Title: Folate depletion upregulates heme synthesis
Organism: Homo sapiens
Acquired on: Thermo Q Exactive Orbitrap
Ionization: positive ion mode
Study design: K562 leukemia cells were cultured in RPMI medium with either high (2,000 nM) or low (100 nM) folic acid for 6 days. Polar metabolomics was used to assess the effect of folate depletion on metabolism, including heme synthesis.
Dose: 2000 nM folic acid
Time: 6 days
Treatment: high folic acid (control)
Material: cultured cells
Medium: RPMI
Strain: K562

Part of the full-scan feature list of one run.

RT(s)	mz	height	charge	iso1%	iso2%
442	116.077	1.0e6	-	-	-
442	95.024	6.3e5	-	-	-
442	158.154	2.5e5	-	-	-
442	251.000	1.9e5	-	-	-
444	116.057	4.6e5	-	-	-
444	113.071	2.1e5	-	-	-
444	290.087	1.5e5	-	-	-
444	233.113	1.4e5	-	-	-
444	279.159	1.4e5	-	-	-
446	150.998	4.2e5	-	-	-
446	143.082	3.3e5	-	-	-
446	213.088	3.3e5	-	-	-
446	214.035	2.0e5	-	-	-
446	202.083	1.8e5	-	-	-
446	179.107	1.4e5	-	-	-
446	226.045	1.4e5	-	-	-
446	344.109	1.1e5	-	-	-
446	404.149	1.1e5	-	-	-
446	252.997	1.0e5	-	-	-
449	251.008	4.0e5	-	-	-
449	232.082	4.0e5	-	-	-
449	203.067	3.8e5	-	-	-
449	182.073	3.4e5	-	-	-
449	169.061	3.3e5	-	-	-
449	294.082	3.0e5	-	-	-
449	186.008	2.6e5	-	-	-
449	125.071	2.5e5	-	-	-
449	243.028	2.4e5	-	-	-
449	175.058	2.3e5	-	-	-
449	788.615	2.1e5	-	-	-
449	273.072	1.9e5	-	-	-
449	141.066	1.9e5	-	-	-
449	142.096	1.9e5	-	-	-
449	265.010	1.6e5	-	-	-
449	204.063	1.5e5	-	-	-
449	228.232	1.5e5	-	-	-
449	305.050	1.4e5	-	-	-
449	234.185	1.3e5	-	-	-
449	209.056	1.3e5	-	-	-
449	272.990	1.3e5	-	-	-
449	303.082	1.2e5	-	-	-
449	107.049	1.1e5	-	-	-
451	478.113	1.1e6	1	21	-
451	174.085	9.7e5	-	-	-
451	145.100	9.1e5	-	-	-
451	188.102	6.6e5	-	-	-
451	243.098	5.4e5	-	-	-
451	308.091	5.3e5	-	-	-
451	402.144	5.0e5	-	-	-
451	194.085	4.9e5	-	-	-
451	334.077	4.8e5	-	-	-
451	121.065	4.7e5	-	-	-
451	312.083	3.2e5	-	-	-
451	118.065	3.2e5	-	-	-
451	91.054	2.7e5	-	-	-
451	137.060	2.4e5	-	-	-
451	292.034	2.3e5	-	-	-
451	250.164	2.3e5	-	-	-
451	220.101	2.2e5	-	-	-
451	127.076	2.1e5	-	-	-
451	331.077	2.0e5	-	-	-
451	326.055	1.7e5	-	-	-
451	211.072	1.6e5	-	-	-
451	272.088	1.5e5	-	-	-
451	233.077	1.4e5	-	-	-
451	170.081	1.2e5	-	-	-
451	297.108	1.1e5	-	-	-
451	224.055	1.1e5	-	-	-
451	342.103	1.0e5	-	-	-
453	424.139	1.4e6	1	22	-
453	229.155	1.3e6	-	-	-
453	273.108	1.1e6	1	13	-
453	364.117	9.2e5	1	16	-
453	343.234	8.9e5	1	17	-
453	354.103	8.6e5	1	16	-
453	369.114	5.5e5	-	-	-
453	316.066	4.2e5	-	-	-
453	330.073	4.0e5	-	-	-
453	238.073	3.7e5	-	-	-
453	182.074	3.3e5	-	-	-
453	209.045	3.1e5	-	-	-
453	130.068	3.1e5	-	-	-
453	191.105	2.3e5	-	-	-
453	290.135	2.2e5	-	-	-
453	446.120	2.1e5	-	-	-
453	182.092	1.9e5	-	-	-
453	188.092	1.6e5	-	-	-
453	301.053	1.6e5	-	-	-
453	762.591	1.6e5	-	-	-
453	163.006	1.4e5	-	-	-
453	533.162	1.4e5	-	-	-
453	328.124	1.3e5	-	-	-
453	420.114	1.1e5	-	-	-
453	322.077	1.1e5	-	-	-
455	242.030	1.3e6	-	-	-
455	190.071	4.0e5	-	-	-
455	172.121	3.3e5	-	-	-
455	215.067	2.0e5	-	-	-
455	166.050	1.6e5	-	-	-
455	732.554	1.5e5	-	-	-
455	197.053	1.3e5	-	-	-
455	360.093	1.2e5	-	-	-
455	154.134	1.0e5	-	-	-
455	241.082	1.0e5	-	-	-
457	157.061	1.2e6	-	-	-
457	271.045	8.7e5	-	-	-
457	374.070	5.5e5	-	-	-
457	376.085	3.6e5	-	-	-
457	139.050	3.0e5	-	-	-
457	213.040	2.8e5	-	-	-
457	296.098	2.6e5	-	-	-
457	317.098	2.5e5	-	-	-
457	330.093	2.1e5	-	-	-
457	394.098	2.0e5	-	-	-
457	393.093	2.0e5	-	-	-
457	246.061	1.5e5	-	-	-
457	244.166	1.5e5	-	-	-
457	146.081	1.3e5	-	-	-
457	301.103	1.2e5	-	-	-
457	264.012	1.2e5	-	-	-
457	397.146	1.1e5	-	-	-
457	288.072	1.1e5	-	-	-
459	257.077	7.6e5	1	10	-
459	153.066	4.3e5	-	-	-
459	230.066	4.2e5	-	-	-
459	243.061	2.2e5	-	-	-
459	349.070	2.1e5	-	-	-
459	329.098	2.1e5	-	-	-
459	316.103	1.5e5	-	-	-
459	315.119	1.5e5	-	-	-
459	266.087	1.5e5	-	-	-
459	148.097	1.4e5	-	-	-
459	154.050	1.3e5	-	-	-
459	245.113	1.2e5	-	-	-
462	252.072	7.6e5	-	-	-
462	260.076	4.1e5	-	-	-
462	236.077	1.8e5	-	-	-
462	285.071	1.3e5	-	-	-
462	111.055	1.1e5	-	-	-
462	222.038	1.1e5	-	-	-
464	202.071	1.3e6	1	10	-
464	235.129	5.6e5	-	-	-
464	229.082	4.7e5	-	-	-
464	200.056	4.7e5	-	-	-
464	273.001	3.4e5	-	-	-
464	417.210	3.0e5	-	-	-
464	235.045	2.7e5	-	-	-
464	339.264	2.6e5	-	-	-
464	280.103	2.6e5	-	-	-
464	284.197	2.2e5	-	-	-
464	224.059	1.2e5	-	-	-
464	323.051	1.2e5	-	-	-
464	168.077	1.1e5	-	-	-
464	214.180	1.0e5	-	-	-
464	344.193	1.0e5	-	-	-
466	274.104	5.4e5	-	-	-
466	177.087	2.8e5	-	-	-
466	144.029	2.3e5	-	-	-
466	144.982	2.2e5	-	-	-
466	302.136	2.2e5	-	-	-
466	230.114	1.8e5	-	-	-
466	174.040	1.6e5	-	-	-
466	226.119	1.5e5	-	-	-
466	233.063	1.4e5	-	-	-
466	188.056	1.4e5	-	-	-
466	250.051	1.3e5	-	-	-
466	239.078	1.2e5	-	-	-
466	148.043	1.2e5	-	-	-
466	189.179	1.1e5	-	-	-
466	139.018	1.1e5	-	-	-
466	123.041	1.1e5	-	-	-
466	164.035	1.1e5	-	-	-
468	146.118	1.7e6	1	6	-
468	170.045	3.4e5	-	-	-
468	176.092	2.8e5	-	-	-
468	279.071	1.7e5	-	-	-
468	270.108	1.4e5	-	-	-
468	193.082	1.1e5	-	-	-
468	110.024	1.1e5	-	-	-
468	146.981	1.0e5	-	-	-
470	810.134	1.1e6	1	29	11
470	405.570	5.3e5	-	-	-
470	204.098	3.6e5	-	-	-
470	266.070	1.6e5	-	-	-
470	187.127	1.1e5	-	-	-
470	308.061	1.0e5	-	-	-
472	212.056	9.7e5	1	13	-
472	236.014	7.6e5	-	-	-
472	89.037	6.6e5	-	-	-
472	111.017	5.8e5	-	-	-
472	226.035	2.7e5	-	-	-
472	371.113	2.4e5	-	-	-
472	89.057	2.3e5	-	-	-
472	158.165	1.7e5	-	-	-
472	134.093	1.6e5	-	-	-
472	88.076	1.5e5	-	-	-
472	159.077	1.4e5	-	-	-
472	449.040	1.4e5	-	-	-
472	155.107	1.3e5	-	-	-
472	222.085	1.2e5	-	-	-
472	262.056	1.2e5	-	-	-
472	251.988	1.1e5	-	-	-
475	90.032	6.5e5	-	-	-
475	365.083	2.8e5	-	-	-
475	161.038	1.9e5	-	-	-
475	136.062	1.8e5	-	-	-
475	182.093	1.5e5	-	-	-
475	119.086	1.5e5	-	-	-
475	147.169	1.4e5	-	-	-
475	406.072	1.4e5	-	-	-
475	231.190	1.1e5	-	-	-
477	198.089	1.2e6	1	7	-
477	337.103	8.6e5	1	17	-
477	277.103	6.4e5	-	-	-
477	89.038	5.3e5	-	-	-
477	315.082	3.7e5	-	-	-
477	168.066	2.9e5	-	-	-
477	205.082	2.1e5	-	-	-
477	89.039	1.5e5	-	-	-
477	220.045	1.2e5	-	-	-
477	274.188	1.1e5	-	-	-
479	213.124	9.4e5	-	-	-
479	230.187	7.3e5	-	-	-
479	176.075	2.4e5	-	-	-
479	221.113	2.3e5	-	-	-
479	261.097	2.1e5	-	-	-
479	262.105	1.9e5	-	-	-
479	261.083	1.9e5	-	-	-
479	261.122	1.8e5	-	-	-
479	168.992	1.2e5	-	-	-
479	261.061	1.1e5	-	-	-
481	155.045	1.6e6	1	6	-
481	147.023	9.5e5	-	-	-
481	128.034	8.8e5	-	-	-
481	244.082	6.2e5	1	12	-
481	195.038	5.9e5	-	-	-
481	141.030	3.2e5	-	-	-
481	218.114	2.6e5	-	-	-
481	304.066	1.8e5	-	-	-
481	338.342	1.7e5	-	-	-
481	197.053	1.7e5	-	-	-
481	402.067	1.4e5	-	-	-
481	89.107	1.2e5	-	-	-
483	231.050	8.3e5	-	-	-
483	244.129	8.2e5	1	10	-
483	215.223	3.8e5	-	-	-
483	204.009	3.2e5	-	-	-
483	172.133	2.9e5	-	-	-
483	276.108	2.3e5	-	-	-
483	200.165	2.1e5	-	-	-
483	232.045	2.0e5	-	-	-
483	166.998	1.9e5	-	-	-
483	155.127	1.6e5	-	-	-
483	210.018	1.3e5	-	-	-
483	189.124	1.2e5	-	-	-
483	364.116	1.1e5	-	-	-
483	137.104	1.0e5	-	-	-
485	194.049	6.3e5	-	-	-
485	167.053	3.5e5	-	-	-
485	166.046	3.3e5	-	-	-
485	240.051	2.3e5	-	-	-
485	185.008	2.2e5	-	-	-
485	396.052	1.4e5	-	-	-
485	233.085	1.2e5	-	-	-
485	287.135	1.1e5	-	-	-
485	112.112	1.1e5	-	-	-
488	234.061	6.0e5	-	-	-
488	950.934	2.5e5	-	-	-
488	166.063	1.6e5	-	-	-
488	335.081	1.6e5	-	-	-
488	158.093	1.5e5	-	-	-
488	110.071	1.3e5	-	-	-
488	420.320	1.2e5	-	-	-
488	209.056	1.1e5	-	-	-
490	154.044	1.5e6	-	-	-
490	232.082	1.1e6	-	-	-
490	74.024	5.8e5	-	-	-
490	174.063	5.8e5	-	-	-
490	75.026	4.7e5	-	-	-
490	224.113	3.5e5	-	-	-
490	167.053	3.1e5	-	-	-
490	181.059	1.7e5	-	-	-
490	228.098	1.7e5	-	-	-
490	140.071	1.6e5	-	-	-
490	77.027	1.4e5	-	-	-
492	204.087	1.7e6	-	-	-
492	279.119	8.3e5	1	13	-
492	402.094	6.0e5	-	-	-
492	248.077	5.6e5	-	-	-
492	171.064	5.3e5	-	-	-
492	186.076	5.0e5	-	-	-
492	247.079	4.0e5	-	-	-
492	174.992	3.8e5	-	-	-
492	121.040	3.3e5	-	-	-
492	376.086	3.3e5	-	-	-
492	216.018	2.7e5	-	-	-
492	950.825	2.4e5	-	-	-
492	123.056	2.4e5	-	-	-
492	197.008	2.1e5	-	-	-
492	397.146	1.6e5	-	-	-
492	148.043	1.5e5	-	-	-
494	344.091	1.5e6	1	20	-
494	175.119	1.0e6	-	-	-
494	203.103	8.9e5	-	-	-
494	227.103	7.3e5	-	-	-
494	236.150	6.6e5	2	28	-
494	380.112	6.5e5	1	24	-
494	247.129	5.1e5	-	-	-
494	301.067	4.5e5	-	-	-
494	304.103	4.3e5	-	-	-
494	245.113	4.0e5	-	-	-
494	185.128	3.7e5	-	-	-
494	299.040	3.7e5	-	-	-
494	271.056	3.2e5	-	-	-
494	255.098	2.5e5	-	-	-
494	328.067	2.3e5	-	-	-
494	365.098	1.9e5	-	-	-
494	231.145	1.8e5	-	-	-
494	222.097	1.8e5	-	-	-
494	326.051	1.8e5	-	-	-
494	149.035	1.6e5	-	-	-
494	196.061	1.6e5	-	-	-
494	732.554	1.6e5	-	-	-
494	198.040	1.5e5	-	-	-
494	405.114	1.5e5	-	-	-
494	109.040	1.5e5	-	-	-
494	341.098	1.4e5	-	-	-
494	386.071	1.3e5	-	-	-
494	246.098	1.3e5	-	-	-
494	307.114	1.2e5	-	-	-
494	330.081	1.1e5	-	-	-
496	104.071	1.7e6	-	-	-
496	160.061	1.3e6	-	-	-
496	215.019	8.1e5	-	-	-
496	165.055	7.6e5	-	-	-
496	166.071	7.5e5	-	-	-
496	403.129	6.7e5	1	22	-
496	303.119	6.5e5	-	-	-
496	136.076	6.5e5	-	-	-
496	158.056	6.3e5	-	-	-
496	185.092	6.3e5	-	-	-
496	299.088	6.2e5	-	-	-
496	269.027	6.2e5	-	-	-
496	173.021	5.6e5	-	-	-
496	344.062	5.4e5	-	-	-
496	132.102	5.1e5	-	-	-
496	168.077	4.9e5	-	-	-
496	113.071	4.9e5	-	-	-
496	206.103	4.3e5	-	-	-
496	189.037	4.2e5	-	-	-
496	318.082	4.2e5	-	-	-
496	88.039	4.1e5	-	-	-
496	274.104	3.9e5	-	-	-
496	329.062	3.8e5	-	-	-
496	333.093	3.6e5	-	-	-
496	271.093	3.2e5	-	-	-
496	296.098	3.1e5	-	-	-
496	123.044	3.0e5	-	-	-
496	98.984	3.0e5	-	-	-
496	150.076	2.7e5	-	-	-
496	199.072	2.7e5	-	-	-
496	287.124	2.4e5	-	-	-
496	70.065	2.3e5	-	-	-
496	361.208	2.3e5	-	-	-
496	291.119	2.3e5	-	-	-
496	174.076	2.2e5	-	-	-
496	86.097	2.1e5	-	-	-
496	288.071	2.1e5	-	-	-
496	153.019	2.0e5	-	-	-
496	346.077	1.9e5	-	-	-
496	413.063	1.9e5	-	-	-
496	177.088	1.7e5	-	-	-
496	301.103	1.7e5	-	-	-
496	348.056	1.7e5	-	-	-
496	188.056	1.6e5	-	-	-
496	350.072	1.6e5	-	-	-
496	336.093	1.5e5	-	-	-
496	343.077	1.4e5	-	-	-
496	365.083	1.4e5	-	-	-
496	248.096	1.2e5	-	-	-
496	154.050	1.1e5	-	-	-
498	300.072	1.7e6	1	13	-
498	319.009	1.1e6	-	-	-
498	254.070	7.9e5	-	-	-
498	295.051	6.7e5	1	20	-
498	143.045	6.4e5	-	-	-
498	213.087	5.8e5	-	-	-
498	337.020	5.5e5	-	-	-
498	305.098	5.5e5	-	-	-
498	332.064	5.5e5	-	-	-
498	245.077	5.5e5	-	-	-
498	297.028	4.8e5	-	-	-
498	352.056	4.5e5	-	-	-
498	360.056	3.8e5	-	-	-
498	297.040	3.5e5	-	-	-
498	272.088	3.0e5	-	-	-
498	377.083	2.9e5	-	-	-
498	157.061	2.5e5	-	-	-
498	251.008	2.5e5	-	-	-
498	290.087	2.2e5	-	-	-
